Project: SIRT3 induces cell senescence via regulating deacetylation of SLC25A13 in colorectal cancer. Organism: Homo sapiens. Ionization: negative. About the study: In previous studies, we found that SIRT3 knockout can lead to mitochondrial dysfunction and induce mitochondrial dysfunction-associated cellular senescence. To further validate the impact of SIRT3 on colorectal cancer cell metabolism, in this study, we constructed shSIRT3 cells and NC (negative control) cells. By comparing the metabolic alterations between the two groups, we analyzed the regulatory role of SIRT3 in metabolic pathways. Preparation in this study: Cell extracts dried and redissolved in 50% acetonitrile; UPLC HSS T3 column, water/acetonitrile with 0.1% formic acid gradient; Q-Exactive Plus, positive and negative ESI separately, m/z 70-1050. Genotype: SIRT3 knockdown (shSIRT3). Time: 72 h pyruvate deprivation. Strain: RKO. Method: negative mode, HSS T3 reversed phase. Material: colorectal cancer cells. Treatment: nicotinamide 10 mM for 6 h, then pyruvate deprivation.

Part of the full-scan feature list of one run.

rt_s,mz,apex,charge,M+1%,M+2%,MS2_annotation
533,172.0962,2.5e6,-,-,-,
539,192.0650,1.2e7,1,12,-,
539,172.0962,3.8e6,1,7,-,
540,128.0334,6.5e6,-,-,-,
540,134.0453,2.7e6,-,-,-,C4H8NO4-
542,173.0802,3.5e6,1,9,-,
542,447.1360,2.8e6,1,21,-,
542,202.1069,2.4e6,1,9,-,
543,226.1071,2.5e6,1,12,-,
552,206.0807,3.6e6,1,12,-,
553,307.1110,7.2e6,-,-,-,
559,171.0645,3.2e6,1,10,-,
562,351.1005,5.5e6,1,16,4,
562,451.0250,2.8e6,1,22,22,
563,329.1891,5.5e7,1,17,4,
563,307.1109,4.5e7,1,16,5,
563,229.1332,4.5e6,1,17,-,
563,475.1187,2.2e6,1,22,24,
566,241.0718,3.2e6,1,11,-,
568,187.0960,1.0e7,1,11,-,
574,89.0225,1.1e7,-,-,-,
576,179.0333,4.6e6,1,10,-,
577,353.0475,1.3e7,1,20,4,
579,83.0232,8.4e6,-,-,-,
579,109.0388,3.9e6,1,7,-,
581,231.9303,4.9e6,-,-,-,
583,454.1095,6.3e6,1,22,9,
588,103.9183,2.6e6,-,-,-,
588,192.9272,2.6e6,-,-,-,
599,146.9368,4.1e6,-,-,-,
600,336.8573,3.3e6,1,11,-,
602,260.0586,2.5e6,1,16,4,
604,190.9268,1.7e7,-,-,-,
613,106.0392,7.9e6,-,-,-,
614,365.1161,4.6e6,1,21,3,
620,333.0902,5.2e6,1,17,5,Penicillin G; C16H18N2O4S [M-H]-
620,192.0472,3.0e6,1,11,-,
620,215.1274,2.3e6,1,12,-,
623,242.1749,8.3e7,1,14,1,C13H24NO3-
624,526.1633,3.6e6,1,29,-,
624,187.8593,3.0e6,-,-,-,
635,244.1364,3.6e6,1,13,-,
642,186.1020,2.1e6,1,11,-,
647,491.1905,3.2e6,1,26,-,
653,834.5260,2.7e6,1,53,-,PS 40:6; C46H78NO10P [M-H]-
656,556.3232,2.2e6,1,33,-,
657,394.2945,6.6e6,1,26,-,
660,221.0805,2.8e7,1,13,-,
663,464.3126,4.1e6,1,29,-,C23H47NO6P-
663,297.1517,2.5e6,-,-,-,
665,270.2064,3.6e6,1,17,-,C15H28NO3-
673,599.3179,2.7e6,-,-,-,LPI 18:0; C27H53O12P [M-H]-
675,253.1433,1.2e7,1,16,-,
675,209.1532,4.5e6,1,14,-,
676,491.1904,2.2e6,1,24,-,
677,422.3259,2.1e6,1,26,-,
678,112.9837,4.3e6,-,-,-,
684,293.1745,2.6e6,1,16,-,
686,830.5886,5.3e6,-,-,-,PC 36:2; C44H84NO8P [M+HCOO]-
688,265.1468,1.5e7,-,-,-,
690,512.2974,1.5e7,1,25,5,LPC 14:0; C22H46NO7P [M+HCOO]-
691,498.2608,4.8e6,1,27,-,LPE 20:5; C25H42NO7P [M-H]-
692,804.5727,1.3e7,1,47,-,PC 34:1; C42H82NO8P [M+HCOO]-
692,802.5574,1.1e7,1,48,-,PC 34:2; C42H80NO8P [M+HCOO]-
692,748.5104,4.5e6,1,45,-,C38H74NO8P [M+HCOO]-
692,745.5476,2.5e6,1,45,-,SM 34:2;O2; C39H77N2O6P [M+HCOO]-
692,750.5248,2.3e6,1,46,-,PC 30:0; C38H76NO8P [M+HCOO]-
693,776.5417,1.4e7,1,46,22,
693,774.5260,7.2e6,1,43,-,PC 32:2; C40H76NO8P [M+HCOO]-
693,747.5631,5.8e6,1,43,13,
693,831.5920,2.7e6,-,-,-,
694,424.2454,5.2e6,1,21,-,
695,568.3596,9.9e6,1,32,6,
695,475.1954,2.6e6,1,34,-,
697,420.2488,3.5e7,1,24,4,C22H34N3O5-
697,374.2432,1.3e7,1,20,4,
697,115.9188,5.5e6,-,-,-,
698,512.2975,6.7e7,1,26,5,LPC 14:0; C22H46NO7P [M+HCOO]-
698,452.2774,3.0e6,1,24,-,
699,450.2609,2.6e7,1,23,-,LPE 16:1; C21H42NO7P [M-H]-
701,474.2608,2.2e6,1,26,-,LPE 18:3; C23H42NO7P [M-H]-
702,112.9837,4.4e6,-,-,-,
702,239.1275,2.3e6,1,12,-,
704,128.0334,4.7e6,-,-,-,
704,83.0232,3.4e6,-,-,-,
706,450.2610,4.9e7,1,24,4,LPE 16:1; C21H42NO7P [M-H]-
706,194.0807,6.2e6,1,11,-,
707,115.9188,6.6e6,-,-,-,
711,478.2921,3.1e6,1,27,-,
712,538.3131,6.9e7,1,28,5,
713,500.2765,2.3e7,1,27,5,
714,476.2763,1.0e7,1,25,-,LPE 18:2; C23H44NO7P [M-H]-
714,112.9837,3.7e6,-,-,-,
714,526.3127,2.9e6,1,31,-,
714,144.9215,3.1e6,-,-,-,
716,524.2762,1.2e7,1,32,5,LPE 22:6; C27H44NO7P [M-H]-
719,564.3284,4.5e6,1,30,-,LPC 18:2; C26H50NO7P [M+HCOO]-
720,476.2765,1.2e7,1,27,-,LPE 18:2; C23H44NO7P [M-H]-
720,526.2921,3.2e6,1,28,-,LPE 22:5; C27H46NO7P [M-H]-
723,526.3131,2.8e6,1,30,-,
725,144.9216,6.7e6,-,-,-,
726,83.0232,5.0e6,-,-,-,
727,277.1433,8.1e6,1,18,-,
728,564.3284,2.9e6,-,-,-,LPC 18:2; C26H50NO7P [M+HCOO]-
729,388.1540,1.5e7,1,26,4,
730,117.9268,2.8e6,1,9,-,
731,116.9266,2.5e7,-,-,-,
731,82.9523,1.1e7,-,-,-,
732,84.9493,4.0e6,-,-,-,
732,452.2766,3.4e6,1,22,-,LPE 16:0; C21H44NO7P [M-H]-
737,144.9216,1.1e7,-,-,-,
740,233.1533,2.9e6,-,-,-,
741,116.9190,3.2e6,-,-,-,
746,452.2765,5.2e6,1,27,4,LPE 16:0; C21H44NO7P [M-H]-
746,100.9317,3.9e6,-,-,-,
747,478.2920,8.5e6,1,27,4,LPE 18:1; C23H46NO7P [M-H]-
747,433.1386,3.0e6,-,-,-,
747,99.9239,2.3e6,-,-,-,
752,89.0225,9.3e6,-,-,-,
752,250.1436,2.6e6,-,-,-,
756,115.9188,3.1e7,-,-,-,
756,144.9216,1.2e7,-,-,-,
756,82.9523,7.2e6,-,-,-,
756,99.9239,2.3e6,-,-,-,
758,249.1483,4.5e6,1,18,-,C15H21O3-
766,144.9216,8.0e6,-,-,-,
766,82.9523,5.2e6,-,-,-,
780,427.1563,2.9e6,1,30,-,
781,327.2316,6.1e6,1,24,4,C22H31O2-
787,106.0392,2.9e7,1,6,-,
787,271.2268,1.8e7,1,16,-,C16H31O3-
787,478.2920,6.3e6,1,27,-,LPE 18:1; C23H46NO7P [M-H]-
787,83.0232,4.6e6,1,4,-,
791,144.9216,1.6e7,1,2,-,
791,100.9317,5.4e6,-,-,-,
791,403.1566,4.7e6,1,27,-,
791,269.2111,2.8e6,1,16,-,
791,392.2429,2.7e6,1,28,-,
791,374.2322,2.4e6,1,27,-,
792,303.2317,1.2e7,1,22,-,C20H32O2 [M-H]-
793,115.9188,5.7e7,-,-,-,
793,297.2422,1.2e7,1,19,-,
793,82.9523,8.9e6,-,-,-,
793,116.9190,6.2e6,1,10,6,
793,132.9216,4.0e6,-,-,-,
793,84.9493,3.2e6,-,-,-,
793,99.9239,2.8e6,-,-,-,
793,113.9244,2.7e6,-,-,-,
794,107.0344,3.6e6,-,-,-,
794,342.2272,3.4e6,1,18,-,C18H32NO5-
794,145.9218,2.9e6,1,8,-,
794,84.0072,2.4e6,-,-,-,
794,253.2161,2.2e6,1,23,-,
795,409.2004,4.9e6,1,28,-,C25H29O5-
795,145.0502,3.1e6,-,-,-,
796,83.0232,4.6e6,-,-,-,
797,84.9493,2.4e6,-,-,-,
797,353.1411,2.2e6,1,22,-,
802,82.9523,7.0e6,-,-,-,
802,100.9317,5.9e6,-,-,-,
802,379.1567,3.4e6,1,26,-,
802,99.9239,3.0e6,-,-,-,
802,132.9216,2.9e6,-,-,-,
803,473.2808,1.3e7,-,-,-,C28H42O4P-
803,83.0232,3.6e6,-,-,-,
805,84.9493,2.5e6,-,-,-,
806,83.0232,4.3e6,-,-,-,
807,82.9523,7.8e6,-,-,-,
807,474.2841,4.2e6,-,-,-,
808,325.1830,4.0e7,1,20,4,
808,311.1675,2.6e7,1,18,4,
808,297.1517,1.3e7,1,17,4,C16H25O3S-
808,339.1984,7.4e6,1,18,-,
808,293.1781,4.7e6,1,16,-,
808,888.6209,2.7e6,1,65,25,
808,231.9303,1.5e7,-,-,-,
808,342.8535,9.1e6,-,-,-,
808,174.9544,8.3e6,-,-,-,
808,189.9300,5.7e6,-,-,-,
808,337.8610,4.5e6,-,-,-,
808,883.5312,4.3e6,1,53,-,PI 38:5; C47H81O13P [M-H]-
808,362.8740,4.0e6,1,22,-,
808,89.9239,3.8e6,-,-,-,
808,209.9175,2.8e6,-,-,-,
808,344.8499,2.5e6,-,-,-,
808,260.9152,2.3e6,-,-,-,
808,351.8661,2.2e6,-,-,-,
809,478.2922,7.2e7,1,26,4,LPE 18:1; C23H46NO7P [M-H]-
809,192.9273,1.7e7,-,-,-,
809,338.8576,1.1e7,-,-,-,
809,599.3181,7.1e6,1,27,7,LPI 18:0; C27H53O12P [M-H]-
809,194.9227,7.0e6,-,-,-,
809,452.2767,6.8e6,1,28,-,LPE 16:0; C21H44NO7P [M-H]-
809,436.2816,6.6e6,1,21,-,C21H43NO6P-
809,834.5262,5.3e6,1,49,17,PS 40:6; C46H78NO10P [M-H]-
809,540.3287,5.3e6,1,27,7,
809,885.5461,4.5e6,1,51,16,
809,626.2222,3.8e6,-,-,-,
809,597.3022,2.9e6,1,27,-,
809,747.5631,2.9e6,1,45,-,
809,146.9215,2.8e6,-,-,-,
809,92.9271,2.5e6,-,-,-,
809,619.2864,2.5e6,1,34,-,
809,786.5263,2.4e6,1,42,23,
809,546.2795,2.3e6,-,-,-,
809,774.5263,2.3e6,1,51,-,PC 32:2; C40H76NO8P [M+HCOO]-
810,226.9077,3.2e6,-,-,-,
811,132.8660,6.6e6,-,-,-,
811,207.9171,5.9e6,-,-,-,
811,197.8882,4.4e6,-,-,-,
811,134.8632,4.0e6,-,-,-,
812,224.9074,1.5e7,-,-,-,
812,146.9367,7.1e6,-,-,-,
812,103.9184,4.8e6,-,-,-,
812,104.9262,3.0e6,-,-,-,
813,190.9269,3.0e7,1,3,2,
813,187.8594,4.0e6,-,-,-,
813,189.8564,2.7e6,-,-,-,
815,336.8574,1.1e7,-,-,-,
819,308.8628,2.7e6,-,-,-,
820,214.8785,1.3e7,1,3,33,
822,241.8977,2.5e7,1,2,32,
823,245.8936,3.2e6,-,-,-,
824,252.9151,2.5e6,-,-,-,
825,99.9239,4.0e6,-,-,-,
825,259.8765,2.2e6,-,-,-,
826,114.9322,4.8e6,-,-,-,
827,144.9216,5.3e6,-,-,-,
827,197.8064,3.5e6,-,-,-,
827,207.8353,3.5e6,-,-,-,
827,205.8382,3.3e6,-,-,-,
827,215.8671,3.0e6,-,-,-,
827,195.8093,2.8e6,-,-,-,
829,99.9239,8.9e6,-,-,-,
829,134.8928,4.4e6,-,-,-,
830,116.9267,2.5e8,1,0,3,
830,115.9189,3.1e7,1,4,3,
830,117.9268,2.9e7,1,7,1,
830,216.8523,2.6e7,-,-,-,
830,114.9322,1.4e7,-,-,-,
830,316.7772,1.0e7,1,27,14,
830,290.8526,9.7e6,1,13,3,
830,112.9837,6.6e6,1,3,-,
830,217.8524,6.1e6,-,-,-,
830,261.8498,4.5e6,1,12,-,
830,100.9317,4.2e6,-,-,-,
830,199.8494,2.6e6,1,20,-,
830,416.7023,2.5e6,1,36,-,
830,200.8573,2.4e6,-,-,-,
830,214.8578,2.4e6,-,-,-,
831,173.9245,5.0e6,-,-,-,
833,146.9368,3.8e6,-,-,-,
836,579.0249,5.1e6,1,21,5,Uridine 5'-diphosphoglucuronic acid; C15H22N2O18P2 [M-H]-
838,103.9184,2.7e6,1,4,-,
840,214.8786,4.8e6,1,3,33,
840,224.9074,2.3e6,-,-,-,
842,103.9184,2.9e6,-,-,-,
859,88.9862,6.3e6,-,-,-,
860,103.9184,2.3e6,-,-,-,
865,89.0226,1.9e7,-,-,-,
875,89.0226,1.8e7,-,-,-,
875,88.9862,8.3e6,-,-,-,
